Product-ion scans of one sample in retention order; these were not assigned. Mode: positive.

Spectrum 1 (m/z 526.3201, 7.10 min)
[85.092 48]
[103.078 82]
[133.084 108]
[195.139 62]
[221.188 47]
[232.130 86]
[242.256 79]
[245.079 46]
[253.214 59]
[255.037 41]
[255.230 1000]
[256.233 130]
[258.239 39]
[266.064 60]
[271.199 54]
[289.042 48]
[297.193 41]
[317.257 60]
[403.241 37]
[425.182 37]
[450.254 40]
[457.304 55]
[469.506 53]
[479.790 56]
[483.178 58]
[515.345 60]
[523.004 58]
[523.331 36]
[523.847 48]
[524.337 55]
[524.361 48]

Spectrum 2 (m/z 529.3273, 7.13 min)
[103.075 134]
[128.074 194]
[133.082 279]
[134.086 251]
[147.102 289]
[151.070 134]
[158.096 199]
[217.920 197]
[255.231 1000]
[261.158 95]
[280.986 234]
[287.194 154]
[294.971 279]
[300.897 132]
[311.188 299]
[315.236 231]
[333.168 112]
[347.090 52]
[377.223 134]
[407.226 129]
[431.132 132]
[446.324 124]
[449.351 281]
[450.025 124]
[460.996 261]
[495.185 144]
[507.105 179]
[509.133 114]
[512.824 85]
[517.346 159]
[519.005 167]
[526.348 231]
[526.872 251]
[527.226 104]
[527.327 144]
[527.783 261]

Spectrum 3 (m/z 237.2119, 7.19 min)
[83.086 309]
[87.040 160]
[109.100 337]
[121.108 281]
[123.114 270]
[163.146 239]
[177.174 202]
[180.180 205]
[219.208 1000]

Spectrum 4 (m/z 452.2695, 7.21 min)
[85.097 35]
[103.075 74]
[199.162 33]
[203.093 78]
[211.201 44]
[229.105 45]
[255.232 1000]
[255.269 65]
[256.235 182]
[263.109 40]
[275.087 35]
[283.264 37]
[331.175 53]
[425.286 32]
[433.198 50]
[435.377 38]
[437.270 33]
[449.390 50]
[449.735 44]
[449.770 82]
[449.806 60]
[450.274 107]
[450.319 37]
[450.346 44]

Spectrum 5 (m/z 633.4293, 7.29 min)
[173.095 424]
[229.159 464]
[283.177 510]
[331.934 531]
[348.932 235]
[350.295 56]
[363.298 373]
[379.271 245]
[396.821 301]
[401.333 311]
[420.338 332]
[421.293 270]
[438.222 378]
[459.671 291]
[502.306 510]
[510.909 383]
[575.109 153]
[592.389 378]
[596.024 327]
[596.742 225]
[598.378 1000]
[598.747 240]
[603.615 470]
[613.851 311]
[630.402 337]
[630.493 250]
[631.425 214]
[631.466 347]

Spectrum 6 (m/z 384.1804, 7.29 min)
[109.104 631]
[120.062 511]
[132.988 355]
[150.147 646]
[167.170 369]
[182.086 1000]
[183.045 404]
[221.164 397]
[247.097 561]
[255.237 390]
[256.239 709]
[310.121 482]
[318.215 362]
[319.157 504]
[325.203 355]
[335.131 78]
[337.132 724]
[344.240 128]
[355.172 376]
[360.176 369]
[362.021 950]
[362.854 213]
[380.743 596]
[382.128 234]

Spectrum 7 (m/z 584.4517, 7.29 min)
[133.081 217]
[177.109 267]
[178.114 195]
[221.142 159]
[278.913 378]
[283.266 157]
[284.265 248]
[291.228 100]
[292.081 162]
[338.203 181]
[371.229 186]
[408.907 119]
[446.691 64]
[459.291 148]
[479.387 126]
[492.797 162]
[545.452 100]
[552.434 176]
[562.319 183]
[567.450 1000]
[568.461 269]
[569.446 231]
[581.431 102]

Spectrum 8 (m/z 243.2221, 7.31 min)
[103.076 1000]
[149.118 551]
[159.147 477]
[173.155 908]
[223.911 725]
[235.130 587]

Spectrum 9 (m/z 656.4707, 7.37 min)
[103.074 30]
[147.110 35]
[255.231 1000]
[256.237 116]
[639.479 41]

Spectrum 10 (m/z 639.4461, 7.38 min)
[103.080 93]
[104.073 77]
[123.122 85]
[175.107 53]
[178.110 76]
[191.126 107]
[255.173 46]
[255.232 1000]
[255.714 38]
[256.230 82]
[261.256 38]
[283.877 65]
[292.069 105]
[298.183 86]
[298.352 99]
[311.278 41]
[315.182 52]
[326.350 97]
[349.389 99]
[359.195 73]
[387.312 66]
[401.217 48]
[429.282 60]
[459.279 52]
[467.383 45]
[470.383 72]
[494.272 69]
[557.791 96]
[568.749 63]
[599.226 50]
[611.376 93]
[626.287 96]
[628.913 43]
[631.416 92]
[636.415 69]
[637.257 50]

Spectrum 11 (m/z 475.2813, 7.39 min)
[99.984 246]
[161.130 299]
[202.007 183]
[224.921 213]
[245.190 219]
[249.218 266]
[250.842 53]
[251.048 509]
[252.045 219]
[263.135 251]
[282.877 175]
[285.158 337]
[292.070 189]
[304.228 225]
[307.107 1000]
[308.109 231]
[309.126 210]
[321.872 234]
[338.862 225]
[363.176 834]
[363.249 225]
[364.175 417]
[394.742 154]
[401.412 56]
[412.668 89]
[419.230 693]
[420.222 148]
[423.983 337]
[425.728 275]
[437.261 160]
[441.322 251]
[457.914 112]
[472.335 118]
[473.121 35]
[473.310 207]
[473.337 145]

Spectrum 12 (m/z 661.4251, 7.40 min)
[89.054 360]
[101.063 408]
[133.084 328]
[258.244 280]
[263.200 316]
[271.315 76]
[279.154 436]
[286.240 76]
[307.294 144]
[311.292 1000]
[327.031 216]
[379.846 316]
[406.877 492]
[417.232 192]
[423.660 332]
[433.270 212]
[443.189 340]
[456.800 176]
[475.319 120]
[517.114 212]
[520.269 336]
[521.288 204]
[527.950 340]
[537.310 216]
[548.722 56]
[568.772 316]
[585.424 328]
[606.214 176]
[607.362 288]
[625.056 144]
[654.008 228]
[658.390 284]

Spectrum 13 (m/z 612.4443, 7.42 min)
[103.074 61]
[165.120 34]
[202.019 70]
[253.155 36]
[255.232 1000]
[256.233 173]
[306.183 47]
[350.681 40]
[387.304 43]
[444.388 33]
[467.216 33]
[523.353 33]
[559.039 35]
[572.800 33]
[597.093 40]
[602.329 46]
[609.323 35]
[609.927 47]
[610.337 44]

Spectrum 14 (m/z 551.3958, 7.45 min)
[103.079 158]
[117.089 70]
[223.155 88]
[236.958 67]
[255.230 1000]
[256.235 220]
[257.248 44]
[285.827 79]
[291.997 141]
[307.101 105]
[311.311 40]
[314.308 81]
[333.001 57]
[339.188 50]
[341.221 108]
[345.985 57]
[349.203 76]
[370.306 89]
[386.238 66]
[409.194 106]
[435.918 127]
[439.341 64]
[441.217 87]
[448.764 68]
[460.900 100]
[502.926 130]
[509.871 64]
[522.146 76]
[527.773 50]
[527.877 103]
[536.158 93]
[537.998 65]
[549.365 110]
[549.400 81]

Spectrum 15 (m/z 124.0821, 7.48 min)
[123.089 135]
[124.088 1000]

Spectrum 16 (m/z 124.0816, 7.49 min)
[106.023 1000]

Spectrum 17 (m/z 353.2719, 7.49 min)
[80.944 653]
[167.174 554]
[173.134 950]
[182.992 614]
[264.268 396]
[269.251 1000]
[292.058 990]
[313.297 713]
[314.296 416]
[333.255 653]
[333.293 752]
[336.889 802]
[349.316 634]
[351.212 634]

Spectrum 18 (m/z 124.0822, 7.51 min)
[124.037 215]
[124.087 1000]

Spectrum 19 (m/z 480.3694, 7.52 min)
[147.110 40]
[255.232 1000]
[256.234 238]
[257.237 31]
[276.888 31]
[326.207 36]
[387.313 35]
[463.852 45]
[477.117 34]
[478.763 48]
[478.787 50]

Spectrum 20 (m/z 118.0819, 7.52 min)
[118.016 110]
[118.031 117]
[118.086 1000]
[118.124 87]

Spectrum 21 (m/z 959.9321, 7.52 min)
[201.875 488]
[297.188 802]
[429.259 389]
[462.318 397]
[492.332 488]
[514.292 306]
[566.868 339]
[611.717 504]
[625.955 149]
[626.395 463]
[638.566 149]
[660.375 471]
[703.636 661]
[711.630 727]
[723.673 504]
[767.260 355]
[785.772 438]
[811.601 397]
[825.484 306]
[825.973 595]
[826.740 1000]
[838.559 306]
[877.511 339]
[887.536 579]
[887.677 207]
[894.885 389]

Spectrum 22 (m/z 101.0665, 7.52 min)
[101.071 1000]

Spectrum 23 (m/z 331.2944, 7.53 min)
[124.042 863]
[132.091 480]
[170.065 392]
[228.935 755]
[268.904 716]
[291.227 843]
[312.275 471]
[313.289 1000]
[329.241 363]

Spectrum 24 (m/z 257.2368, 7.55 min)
[85.100 893]
[97.062 664]
[120.004 147]
[149.137 1000]
[171.953 573]
[200.104 582]
[223.036 459]
[223.065 107]
[241.212 795]

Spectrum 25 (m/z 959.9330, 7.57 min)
[101.057 677]
[127.107 1000]
[218.936 313]
[235.173 677]
[342.913 940]
[348.068 495]
[374.146 930]
[387.328 111]
[496.252 920]
[521.217 738]
[564.340 505]
[634.689 121]
[647.707 364]
[703.481 364]
[724.940 647]
[730.528 455]
[735.641 576]
[757.390 384]
[759.610 384]
[826.558 616]
[842.686 374]
[880.772 182]
[894.116 445]
[896.704 435]
[917.556 424]
[926.479 586]
[941.610 435]
[958.007 647]

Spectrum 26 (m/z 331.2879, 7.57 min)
[93.035 771]
[129.088 680]
[147.082 327]
[217.128 131]
[239.226 163]
[292.882 470]
[313.270 464]
[313.296 1000]
[329.193 1000]

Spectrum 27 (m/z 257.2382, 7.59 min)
[83.084 993]
[85.101 939]
[103.075 1000]
[103.094 564]
[115.966 550]
[116.069 530]
[125.091 584]
[127.109 765]
[167.149 530]
[171.977 685]
[173.152 443]
[185.147 497]
[219.211 409]
[237.220 456]
[246.903 470]

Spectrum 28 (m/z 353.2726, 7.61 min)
[236.904 390]
[303.049 293]
[316.858 579]
[331.214 1000]
[331.304 305]
[350.325 366]
[351.228 116]

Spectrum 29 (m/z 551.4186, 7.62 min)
[133.081 354]
[189.013 276]
[208.040 337]
[225.039 289]
[226.040 317]
[232.127 333]
[233.962 191]
[254.140 492]
[267.005 394]
[271.056 163]
[275.262 228]
[278.835 256]
[285.006 342]
[295.190 504]
[296.211 321]
[311.106 325]
[313.199 528]
[314.208 256]
[331.211 1000]
[332.223 301]
[349.226 207]
[355.071 605]
[356.069 496]
[411.948 167]
[419.208 549]
[479.350 211]
[525.269 236]
[525.408 203]
[528.982 451]
[533.398 350]
[537.494 386]
[540.851 232]
[545.955 244]

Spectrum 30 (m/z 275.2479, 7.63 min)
[103.071 162]
[205.182 146]
[222.890 50]
[229.878 156]
[256.876 122]
[257.243 1000]
[257.898 108]
[258.252 120]
[273.172 134]

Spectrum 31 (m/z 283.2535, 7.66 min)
[87.914 130]
[90.977 957]
[97.065 370]
[125.129 420]
[141.129 1000]
[149.132 565]
[153.138 522]
[181.156 500]
[200.116 398]
[207.888 522]
[223.240 377]
[225.095 362]
[247.245 457]
[267.090 551]
[283.252 471]

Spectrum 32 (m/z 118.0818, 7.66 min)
[108.518 1000]

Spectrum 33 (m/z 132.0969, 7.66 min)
[86.094 463]
[99.511 1000]
[100.508 744]
[108.519 605]
[109.514 275]
[132.100 774]

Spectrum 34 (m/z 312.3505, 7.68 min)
[124.919 947]
[170.127 1000]

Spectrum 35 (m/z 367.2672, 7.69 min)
[189.044 675]
[203.179 1000]
[215.828 237]
[305.855 525]
[314.163 825]
[332.171 625]
[350.249 225]
[365.202 750]

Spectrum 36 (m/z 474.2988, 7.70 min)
[84.090 608]
[85.098 608]
[133.086 1000]
[162.906 898]
[169.193 879]
[190.854 168]
[221.138 505]
[276.159 823]
[283.180 720]
[287.827 636]
[293.867 140]
[320.994 561]
[337.163 823]
[356.820 486]
[357.205 963]
[360.212 514]
[372.990 523]
[373.201 467]
[472.374 458]
[472.440 449]

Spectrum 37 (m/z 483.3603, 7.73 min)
[175.095 129]
[176.851 125]
[180.915 123]
[183.208 147]
[188.077 109]
[203.974 182]
[207.133 51]
[208.892 113]
[217.142 133]
[226.194 129]
[244.000 107]
[277.003 36]
[282.938 145]
[283.313 127]
[289.936 93]
[300.889 83]
[302.198 101]
[336.327 184]
[339.193 105]
[363.175 129]
[406.958 206]
[433.041 103]
[434.264 158]
[440.106 111]
[442.113 162]
[449.089 113]
[450.023 131]
[453.057 129]
[454.090 95]
[458.178 143]
[466.276 121]
[466.747 109]
[479.207 85]
[479.573 42]
[481.368 1000]

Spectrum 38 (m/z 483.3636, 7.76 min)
[273.179 337]
[283.178 268]
[283.252 297]
[300.781 326]
[316.296 256]
[321.250 105]
[429.135 145]
[431.884 105]
[439.108 331]
[442.106 314]
[458.125 297]
[462.768 122]
[480.393 314]
[481.354 1000]
[481.404 657]

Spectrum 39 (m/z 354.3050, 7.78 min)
[117.068 525]
[296.128 468]
[313.297 497]
[319.294 345]
[331.308 1000]
[332.307 705]
[337.208 360]
[339.213 353]
[349.308 432]

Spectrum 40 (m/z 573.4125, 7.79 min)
[95.013 1000]
[126.965 448]
[212.095 303]
[313.278 297]
[364.816 315]
[365.223 630]
[373.224 376]
[381.299 158]
[384.029 351]
[405.088 109]
[405.746 412]
[422.787 67]
[470.809 424]
[507.938 351]
[516.364 612]
[527.133 576]
[528.944 412]
[531.006 618]
[539.504 733]
[549.138 345]
[553.267 412]

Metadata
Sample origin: Homo sapiens
Acquired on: maXis
Study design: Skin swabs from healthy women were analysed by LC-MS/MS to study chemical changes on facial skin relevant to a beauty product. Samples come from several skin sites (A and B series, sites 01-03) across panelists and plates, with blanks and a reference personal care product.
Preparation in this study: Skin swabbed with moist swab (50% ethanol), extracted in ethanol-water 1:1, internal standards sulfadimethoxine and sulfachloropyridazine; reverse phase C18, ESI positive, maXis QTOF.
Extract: ethanol-water 1:1
Clinical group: healthy
Method: C18 reverse phase, ESI positive, maXis
Material: facial skin swab
Project: Shiseido skin samples
